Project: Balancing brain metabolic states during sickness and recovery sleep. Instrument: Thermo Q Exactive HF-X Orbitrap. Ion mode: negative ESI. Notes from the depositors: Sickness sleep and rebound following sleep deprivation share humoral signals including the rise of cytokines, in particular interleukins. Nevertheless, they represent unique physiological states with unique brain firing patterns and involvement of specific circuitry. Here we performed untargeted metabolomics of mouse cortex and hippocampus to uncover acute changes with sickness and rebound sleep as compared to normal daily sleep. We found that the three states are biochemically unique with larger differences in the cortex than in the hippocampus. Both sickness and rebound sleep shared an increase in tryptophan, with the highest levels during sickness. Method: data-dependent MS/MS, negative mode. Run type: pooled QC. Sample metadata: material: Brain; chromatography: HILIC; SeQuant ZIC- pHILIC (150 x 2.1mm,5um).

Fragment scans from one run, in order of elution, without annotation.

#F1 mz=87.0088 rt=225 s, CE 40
Product m/z	Height
57.7391	0.10
71.2771	0.11
78.5322	0.11
78.9589	0.32
80.4487	0.12
84.4417	0.13
87.0085	1.00

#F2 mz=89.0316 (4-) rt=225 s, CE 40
Product m/z	Height
65.3386	0.41
71.0138	1.00
87.0088	0.72
215.9685	0.51
253.6108	0.45
298.5567	0.52

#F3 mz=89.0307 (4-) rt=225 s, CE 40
Product m/z	Height
52.2094	0.38
59.9840	0.33
71.0138	1.00
73.6744	0.33
73.7246	0.34
87.0087	0.69
149.3245	0.39
165.7527	0.39
233.4250	0.52

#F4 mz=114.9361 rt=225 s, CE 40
Product m/z	Height
71.0137	0.01
71.0501	0.04
97.0295	0.01
97.9313	0.20
114.9343	1.00

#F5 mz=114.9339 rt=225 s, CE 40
Product m/z	Height
71.0136	0.01
71.0502	0.05
97.0292	0.01
97.9313	0.20
114.9343	1.00

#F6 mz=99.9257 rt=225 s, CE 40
Product m/z	Height
52.9305	0.01
58.0296	0.13
77.9934	0.02
99.9257	1.00

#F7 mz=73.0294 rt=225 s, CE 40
Product m/z	Height
52.9475	0.01
71.0136	0.01
73.0294	1.00

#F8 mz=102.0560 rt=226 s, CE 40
Product m/z	Height
73.0294	0.72
102.0560	1.00

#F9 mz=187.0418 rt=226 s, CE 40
Product m/z	Height
71.0136	0.03
115.0207	0.68
125.0970	0.02
143.0713	0.02
187.0418	1.00

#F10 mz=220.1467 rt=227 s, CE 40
Product m/z	Height
117.9284	0.02
148.0527	0.07
202.8510	0.02
205.1234	0.29
220.1471	1.00

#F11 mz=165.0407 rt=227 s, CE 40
Product m/z	Height
74.9907	0.07
78.9587	0.04
79.9573	1.00
80.9651	0.06
82.0409	0.03
91.0220	0.02
93.0343	0.03
121.0294	0.32
147.8927	0.04
149.0094	0.79
150.0322	0.03
165.0412	0.18

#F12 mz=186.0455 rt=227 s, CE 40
Product m/z	Height
71.0138	0.05
114.0244	0.79
115.0210	0.15
125.0702	0.02
164.1108	0.02
186.0456	1.00

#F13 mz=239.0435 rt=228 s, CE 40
Product m/z	Height
62.9640	0.19
74.9902	0.03
78.9589	0.09
80.9746	1.00
85.0659	0.05
91.0220	0.04
116.9286	0.27
126.0924	0.24
142.9249	0.07
160.8926	0.08
176.8949	0.04
194.9061	0.20
195.1390	0.04
207.0424	0.03
220.8603	0.04
221.0328	0.03
223.0282	0.33
239.0437	0.41

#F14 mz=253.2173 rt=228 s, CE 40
Product m/z	Height
50.3264	0.04
66.6631	0.03
69.1131	0.03
71.5583	0.04
92.6037	0.04
94.8451	0.04
103.7664	0.04
110.1625	0.04
116.6065	0.03
206.0940	0.04
233.4486	0.04
253.2174	1.00

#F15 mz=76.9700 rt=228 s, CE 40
Product m/z	Height
59.9671	0.02
59.9851	0.04
61.9639	0.01
76.9700	1.00

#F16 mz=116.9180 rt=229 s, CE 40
Product m/z	Height
99.9257	1.00

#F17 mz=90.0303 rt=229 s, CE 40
Product m/z	Height
65.0164	0.01
72.0171	0.03
82.3963	0.01
90.0276	1.00

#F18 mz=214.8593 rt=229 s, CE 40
Product m/z	Height
74.0245	0.03
86.9194	0.02
97.9315	0.03
99.9253	0.04
113.9248	0.02
114.9340	0.41
116.9285	0.38
126.9301	0.16
129.0668	0.05
142.9241	0.03
143.0828	0.03
153.1281	0.06
158.9196	0.03
171.0790	0.03
171.1016	0.03
197.1182	0.05
197.8566	1.00
214.8594	0.78

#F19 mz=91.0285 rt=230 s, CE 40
Product m/z	Height
59.9671	0.06
74.9907	1.00
91.0288	0.05

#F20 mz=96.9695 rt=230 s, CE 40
Product m/z	Height
76.9701	0.04
78.9589	1.00
78.9667	0.45
96.9694	0.18

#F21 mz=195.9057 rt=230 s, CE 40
Product m/z	Height
79.9572	0.06
99.8810	0.02
116.9286	0.04
117.9284	0.09
160.8922	0.04
177.8953	0.61
178.9033	0.07
181.0011	0.04
195.9058	1.00

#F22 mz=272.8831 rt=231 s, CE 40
Product m/z	Height
61.9883	0.02
99.9255	0.04
116.9285	1.00
128.9247	0.02
230.1446	0.03
254.8748	0.03
272.8834	0.28

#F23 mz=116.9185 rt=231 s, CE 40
Product m/z	Height
99.9258	1.00

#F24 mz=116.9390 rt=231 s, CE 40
Product m/z	Height
99.9257	1.00

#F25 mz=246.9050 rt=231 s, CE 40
Product m/z	Height
98.9425	0.03
100.9335	0.03
122.0412	0.03
162.8936	0.03
203.9587	0.03
225.0017	0.04
239.0569	0.03
246.9053	1.00

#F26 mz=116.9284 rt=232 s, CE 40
Product m/z	Height
100.9258	1.00

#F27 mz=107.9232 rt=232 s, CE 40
Product m/z	Height
66.0346	0.02
73.9917	0.03
99.9258	1.00
100.9259	0.13

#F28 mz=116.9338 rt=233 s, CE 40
Product m/z	Height
99.9258	1.00

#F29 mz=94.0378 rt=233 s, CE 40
Product m/z	Height
66.0349	0.09
74.0110	0.02
75.9900	0.03
76.9700	0.83
94.0378	1.00

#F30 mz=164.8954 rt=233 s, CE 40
Product m/z	Height
74.9907	0.09
78.9589	0.02
79.9573	0.02
91.0219	0.05
93.0013	0.04
93.0345	0.02
121.0295	0.39
137.0238	0.02
147.8922	0.06
149.0095	0.93
150.0322	0.03
164.8956	1.00

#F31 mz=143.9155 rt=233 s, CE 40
Product m/z	Height
99.9258	1.00
101.1238	0.02
143.9153	0.10

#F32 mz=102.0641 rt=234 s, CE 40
Product m/z	Height
69.9303	0.05
73.0295	1.00
102.0641	0.62

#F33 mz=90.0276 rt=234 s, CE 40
Product m/z	Height
72.0173	0.03
74.9909	0.05
88.0124	0.02
90.0277	1.00

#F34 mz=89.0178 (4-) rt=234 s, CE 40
Product m/z	Height
51.1843	0.39
61.4485	0.39
62.7050	0.48
68.7343	0.46
71.0137	0.98
78.4778	0.53
87.0087	1.00
234.4566	0.42
306.1660	0.43

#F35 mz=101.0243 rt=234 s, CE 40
Product m/z	Height
57.0343	0.85
101.0249	1.00

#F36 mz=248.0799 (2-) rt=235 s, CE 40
Product m/z	Height
50.3672	0.03
53.3118	0.03
54.0824	0.03
66.8188	0.03
75.8565	0.03
79.9573	0.07
176.9938	0.07
184.0019	0.85
184.5036	0.14
191.0081	0.04
204.1766	0.03
234.6964	0.04
248.0802	1.00
274.0308	0.04
400.8636	0.04
412.8866	0.04
460.8969	0.04

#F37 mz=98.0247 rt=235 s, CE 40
Product m/z	Height
73.0139	0.02
75.3199	0.02
79.7321	0.02
98.0247	1.00

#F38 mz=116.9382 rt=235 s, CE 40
Product m/z	Height
99.9258	1.00

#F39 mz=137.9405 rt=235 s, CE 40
Product m/z	Height
80.0266	0.02
91.0189	0.02
108.0216	1.00
111.9375	0.33
137.9407	0.15

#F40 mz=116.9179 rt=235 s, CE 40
Product m/z	Height
99.9258	1.00

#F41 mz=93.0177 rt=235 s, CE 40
Product m/z	Height
65.0395	0.33
73.0116	0.40
74.9907	1.00
76.9876	0.55

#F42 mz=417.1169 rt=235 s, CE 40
Product m/z	Height
50.0259	0.04
55.0185	0.05
62.0902	0.04
62.9641	0.33
80.9746	0.08
99.0088	1.00
116.9282	0.17
151.0156	0.08
199.0381	0.23
199.8511	0.18
216.8543	0.25
235.0832	0.07
417.1178	0.69

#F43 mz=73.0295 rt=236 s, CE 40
Product m/z	Height
55.0185	0.01
73.0295	1.00

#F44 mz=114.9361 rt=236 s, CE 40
Product m/z	Height
71.0139	0.01
71.0502	0.04
97.0295	0.01
97.9313	0.22
114.9343	1.00

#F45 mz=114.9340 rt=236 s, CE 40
Product m/z	Height
71.0139	0.01
71.0503	0.03
97.0295	0.01
97.9313	0.21
114.9343	1.00

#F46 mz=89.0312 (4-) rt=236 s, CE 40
Product m/z	Height
50.6695	0.39
53.3616	0.36
62.8262	0.35
71.0137	1.00
87.0088	0.87
107.2966	0.35
124.8407	0.37
149.9530	0.44
203.9109	0.39
277.7685	0.49
319.3824	0.41

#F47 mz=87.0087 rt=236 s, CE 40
Product m/z	Height
55.0724	0.25
78.9591	1.00
87.0087	0.42

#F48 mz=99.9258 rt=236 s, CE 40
Product m/z	Height
58.0296	0.10
99.9258	1.00

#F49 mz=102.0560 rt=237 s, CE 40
Product m/z	Height
73.0295	0.75
102.0559	1.00

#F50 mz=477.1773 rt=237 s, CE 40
Product m/z	Height
65.0929	0.07
86.0431	0.07
91.9886	0.08
134.0473	0.31
150.9603	0.09
166.0545	1.00
244.8564	0.12
304.2915	0.10

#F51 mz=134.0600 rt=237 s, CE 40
Product m/z	Height
92.0255	0.23
107.0363	1.00

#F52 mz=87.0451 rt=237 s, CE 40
Product m/z	Height
78.9589	0.03
87.0451	1.00

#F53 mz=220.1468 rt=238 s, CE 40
Product m/z	Height
55.0441	0.01
133.0662	0.01
148.0524	0.06
177.1295	0.01
202.8519	0.02
205.1233	0.31
220.1474	1.00

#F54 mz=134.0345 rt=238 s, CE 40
Product m/z	Height
92.0253	0.23
107.0362	1.00

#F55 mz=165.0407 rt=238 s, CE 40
Product m/z	Height
74.9906	0.06
79.9573	1.00
80.9649	0.06
91.0218	0.04
93.0343	0.02
121.0294	0.38
137.0248	0.03
147.8926	0.07
149.0094	0.99
150.0323	0.04
165.0415	0.17

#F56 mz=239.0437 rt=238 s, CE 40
Product m/z	Height
62.9640	0.17
78.9590	0.13
80.9746	1.00
85.0661	0.03
115.9207	0.04
116.9284	0.18
126.0924	0.16
142.9251	0.03
160.8929	0.04
194.9057	0.09
196.8944	0.02
207.0412	0.02
220.8594	0.03
223.0286	0.19
239.0441	0.37

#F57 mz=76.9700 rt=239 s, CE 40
Product m/z	Height
59.9671	0.02
59.9851	0.03
76.9700	1.00

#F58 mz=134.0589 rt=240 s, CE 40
Product m/z	Height
92.0254	0.19
107.0362	1.00

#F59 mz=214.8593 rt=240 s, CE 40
Product m/z	Height
74.0248	0.03
97.9315	0.06
113.9258	0.03
114.9340	0.42
116.9285	0.38
171.0773	0.04
197.8565	1.00
214.8595	0.72

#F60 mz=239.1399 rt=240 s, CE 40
Product m/z	Height
62.9640	0.17
74.9907	0.03
78.9590	0.10
80.9747	1.00
85.0659	0.05
99.9257	0.02
115.9209	0.05
116.9285	0.21
126.0922	0.19
142.9252	0.04
149.0091	0.03
160.8930	0.04
194.9059	0.08
195.1394	0.03
207.0414	0.02
223.0282	0.24
239.1405	0.34

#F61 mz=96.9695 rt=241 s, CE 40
Product m/z	Height
76.9700	0.04
78.9589	1.00
78.9667	0.45
96.9695	0.17

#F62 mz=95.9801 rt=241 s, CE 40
Product m/z	Height
77.9695	1.00
78.9589	0.03
95.9802	0.42

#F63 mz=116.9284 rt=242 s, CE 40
Product m/z	Height
100.9258	1.00

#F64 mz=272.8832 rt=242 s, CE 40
Product m/z	Height
61.9881	0.02
99.9255	0.04
100.9335	0.02
116.9285	1.00
254.8710	0.02
272.8835	0.29

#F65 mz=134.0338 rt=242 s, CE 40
Product m/z	Height
92.0254	0.22
107.0362	1.00

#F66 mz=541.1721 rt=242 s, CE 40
Product m/z	Height
107.0363	0.04
134.0471	1.00
271.0626	0.10
304.2781	0.05
406.1180	0.09
541.1728	0.10

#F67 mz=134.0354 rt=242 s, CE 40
Product m/z	Height
92.0253	0.22
107.0362	1.00

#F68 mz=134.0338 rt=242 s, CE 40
Product m/z	Height
92.0253	0.23
107.0362	1.00

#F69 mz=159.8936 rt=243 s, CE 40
Product m/z	Height
116.9284	0.03
141.9288	0.01
142.8908	0.06
159.8938	1.00

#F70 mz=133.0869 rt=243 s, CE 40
Product m/z	Height
92.0254	0.21
107.0362	1.00

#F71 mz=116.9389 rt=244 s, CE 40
Product m/z	Height
99.9257	1.00

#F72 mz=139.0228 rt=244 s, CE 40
Product m/z	Height
69.9074	0.03
73.1041	0.03
78.9589	0.26
83.0895	0.03
94.9902	0.17
96.9600	0.06
109.0251	0.40
112.9377	0.08
113.9353	0.07
115.9208	0.12
119.8926	0.04
139.0241	1.00

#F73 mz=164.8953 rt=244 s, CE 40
Product m/z	Height
74.9908	0.08
91.0217	0.04
93.0010	0.04
93.0346	0.03
121.0294	0.36
137.0241	0.02
147.8922	0.06
149.0094	0.89
150.0318	0.02
164.8954	1.00

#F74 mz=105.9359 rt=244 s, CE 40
Product m/z	Height
64.0190	0.22
65.0144	0.25
78.9590	0.71
105.9358	1.00
